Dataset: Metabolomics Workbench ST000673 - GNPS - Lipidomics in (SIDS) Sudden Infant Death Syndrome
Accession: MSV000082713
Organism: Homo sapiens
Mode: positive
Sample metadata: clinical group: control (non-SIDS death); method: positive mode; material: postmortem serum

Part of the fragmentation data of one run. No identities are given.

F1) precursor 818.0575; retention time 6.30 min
818.0543 20
808.5757 8
808.5448 4
807.5665 100
806.5642 97
770.4734 19
769.4744 18
760.5646 7
759.5821 6
759.5505 7
755.5682 4
754.5482 2
754.5057 3
717.5779 5
646.4796 14
645.4813 15
623.4848 4
550.3271 4
185.0745 3
184.0723 33

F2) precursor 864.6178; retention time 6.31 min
864.6127 20
806.5635 100
184.0725 11

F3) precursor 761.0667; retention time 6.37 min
761.0684 16
758.5701 4
758.1587 4
745.4745 6
740.5627 6
739.5695 66
718.6004 3
717.5883 45
680.4929 16
621.4846 10
556.5049 12
526.3233 3
186.0760 8
185.0759 19
184.0724 100
124.9998 5

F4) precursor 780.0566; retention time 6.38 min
780.0467 13
760.5677 50
759.6129 4
759.5713 100
758.5673 77
755.5611 3
755.5290 10
754.5483 8
754.5234 14
745.4772 3
721.4750 45
696.4579 4
695.4590 4
621.4753 5
607.5515 2
599.5020 3
597.4777 42
575.5029 14
571.4679 5
549.4833 3
465.2318 3
185.0794 8
184.0722 72
146.9858 4

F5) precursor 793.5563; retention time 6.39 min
793.5577 30
784.5778 3
783.5658 14
782.5630 100
780.5403 3
746.4790 2
745.4733 16
652.5241 3
621.4829 13
608.5557 4
184.0724 18

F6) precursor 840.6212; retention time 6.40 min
840.6133 20
782.5635 100
655.5606 8
184.0724 11

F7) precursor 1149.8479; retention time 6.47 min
1146.1309 4
831.5695 2
808.5721 6
806.5750 4
805.5538 3
804.5524 4
796.5326 3
784.5676 3
783.5670 25
782.5631 49
781.5484 19
780.5430 19
760.5869 6
760.5656 5
759.5712 80
758.5668 100
754.5549 3
734.5608 4
733.5393 4
732.5571 7
722.4904 4
598.4862 3
184.0721 15

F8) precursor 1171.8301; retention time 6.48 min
1171.8253 100
831.5626 2
830.5590 5
828.5646 1
808.5925 3
806.5575 3
805.5546 15
804.5428 34
783.5654 2
782.5581 7
781.5505 34
780.5468 65
758.5648 5
754.5391 3
745.4945 1
745.4654 3
722.4725 3
721.4751 7
621.4824 3
597.4789 3
184.0715 1

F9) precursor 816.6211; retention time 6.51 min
816.6141 25
758.5667 100
631.5627 4
184.0727 12

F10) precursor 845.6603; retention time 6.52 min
845.6628 9
787.5941 3
758.5652 100
184.0728 11

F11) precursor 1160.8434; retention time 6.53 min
1160.8295 100
830.5623 8
828.5563 4
809.5851 2
808.5774 4
807.5744 1
806.5641 6
805.6103 1
805.5699 4
805.5374 6
804.5469 18
784.5684 5
783.5656 6
782.6031 3
782.5615 22
781.6036 1
781.5511 29
780.5463 50
770.5096 2
759.5884 2
759.5636 6
758.5650 14
755.5386 3
754.5227 4
739.5530 3
732.5543 3
732.5287 2
725.5558 2
722.4834 2
722.4694 1
721.4745 3
721.4506 2
621.4771 2
597.4829 5
184.0745 6
146.9842 2

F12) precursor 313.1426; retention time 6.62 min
313.1415 25
296.2395 10
296.1654 5
240.1677 4
240.1403 3
239.0731 2
205.0879 25
185.1025 3
152.0714 3
149.0476 3
149.0234 100
121.0260 2
91.0554 81
88.1153 3

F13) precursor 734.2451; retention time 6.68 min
734.2534 9
674.2271 18
616.1734 100
186.0757 6
185.0761 7
184.0728 47

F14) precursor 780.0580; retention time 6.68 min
758.5710 18
758.5297 6
754.5894 8
753.5810 100
753.5235 5
747.4851 12
747.4472 4
746.4694 9
734.5438 3
721.4713 29
696.5060 5
694.5225 27
694.4895 5
623.4792 16
618.1854 5
601.5136 5
597.4757 23
575.4962 5
570.5212 23
184.0764 10
184.0682 4
146.9827 13

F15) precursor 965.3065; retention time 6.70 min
965.3063 100
832.5674 7
830.5547 10
807.5701 68
806.5825 25
806.5489 10
784.5994 37
771.4922 3
766.5762 3
184.0685 3
59.0645 11

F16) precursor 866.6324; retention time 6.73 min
866.6294 20
808.5795 100
767.5688 3
184.0719 13

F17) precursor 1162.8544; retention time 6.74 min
1144.8103 7
1140.8085 41
1131.8127 6
1118.2897 4
856.6076 6
856.5663 8
831.5639 9
830.5528 13
808.5745 17
806.5859 4
806.5547 22
804.5441 20
792.5986 6
790.5396 4
788.5417 21
785.5731 15
784.5856 21
782.5438 12
780.5554 7
772.5728 7
772.5198 4
766.5774 4
764.5370 13
758.5596 10
758.5386 6
757.5436 26
756.5505 100
753.5804 25
748.5436 4
746.4869 4
735.5795 8
735.5408 4
734.5557 40
697.4825 6
616.1852 4
184.0712 10

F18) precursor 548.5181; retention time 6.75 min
363.2975 34
324.1567 21
323.1434 9
306.1445 76
306.1303 35
305.1377 100
195.1225 64
193.0169 21
133.0890 8
89.0623 8
71.0930 6

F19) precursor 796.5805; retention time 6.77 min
796.5820 100
779.5718 1
738.5749 1
607.5613 12
184.0738 17

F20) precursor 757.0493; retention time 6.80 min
757.0518 37
755.1365 4
739.6105 4
736.5737 5
735.5729 9
734.5653 16
698.4739 100
697.4748 82
574.4866 48
573.4803 65
552.5054 19
551.5016 29
442.2338 3
441.2327 6
184.0722 80
146.9811 23
86.0982 3

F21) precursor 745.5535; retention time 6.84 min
735.5688 12
734.5661 100
697.4733 16
573.4832 9
551.5002 5
478.3309 2
185.0765 3
184.0728 43
146.9817 2

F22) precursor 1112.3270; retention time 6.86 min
1112.3301 67
760.5807 3
757.5544 16
756.5462 99
755.5914 7
735.5618 14
734.6324 2
734.5650 100
733.6198 9
697.4869 2
697.4632 5
574.4673 2
184.0728 11

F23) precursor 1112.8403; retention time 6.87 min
1112.8271 88
856.5690 3
834.5926 10
784.5671 4
782.5563 21
762.5979 3
761.5824 5
760.5936 3
760.5704 7
757.5825 5
757.5572 25
757.5320 12
756.5474 100
736.5677 7
735.5689 54
734.6400 3
734.5649 95
733.6113 4
697.4849 6
626.6173 2
573.4857 4
551.4786 2
184.0721 18
125.0045 2

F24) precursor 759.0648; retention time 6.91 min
759.0627 28
757.5497 64
756.5475 69
736.5724 4
735.5681 49
734.5659 56
724.4910 7
723.4904 10
699.4818 2
698.4779 7
697.4728 10
600.5008 5
599.4986 7
577.5179 3
574.4841 4
573.4831 6
551.5007 3
478.3257 3
185.0757 8
184.0724 100
146.9817 4
124.9993 3

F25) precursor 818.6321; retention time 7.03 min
810.5955 34
760.5801 100
633.5760 4
184.0725 21

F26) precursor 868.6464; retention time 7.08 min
868.6456 23
810.5959 100
184.0735 10

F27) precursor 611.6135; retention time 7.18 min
593.5683 4
553.5412 4
552.5336 30
535.5228 17
534.5229 83
516.5151 7
283.2637 3
282.2806 6
265.2724 3
264.2683 37
60.0672 8
59.0637 100

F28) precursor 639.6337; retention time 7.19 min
639.6365 100
622.3110 19
566.2542 2
552.5284 11
534.5219 32
516.5065 3
510.1776 2
454.1215 1
453.1196 1
282.2832 2
264.2689 10
88.1133 45

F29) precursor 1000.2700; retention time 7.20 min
1000.2747 100
994.3101 1
965.2980 1
965.2344 1
791.5259 2
790.5347 1
790.5082 4
790.4864 4
783.5270 3
767.5963 3
697.9566 2
629.2993 1
627.2828 2
605.3146 10
503.1041 2
447.1104 6
446.1146 2
445.1135 2
431.0852 9
430.0894 1
429.0946 4
373.1046 3
372.1012 4
371.1035 5
357.0719 3
356.0750 3
356.0599 1
355.0695 6
283.0549 2
282.0620 1
281.0583 2
281.0461 1
267.0011 2
223.0602 1
184.0743 1

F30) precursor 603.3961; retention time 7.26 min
586.4246 13
213.0685 4
89.1181 17
89.1093 4
88.1136 100
88.0785 5
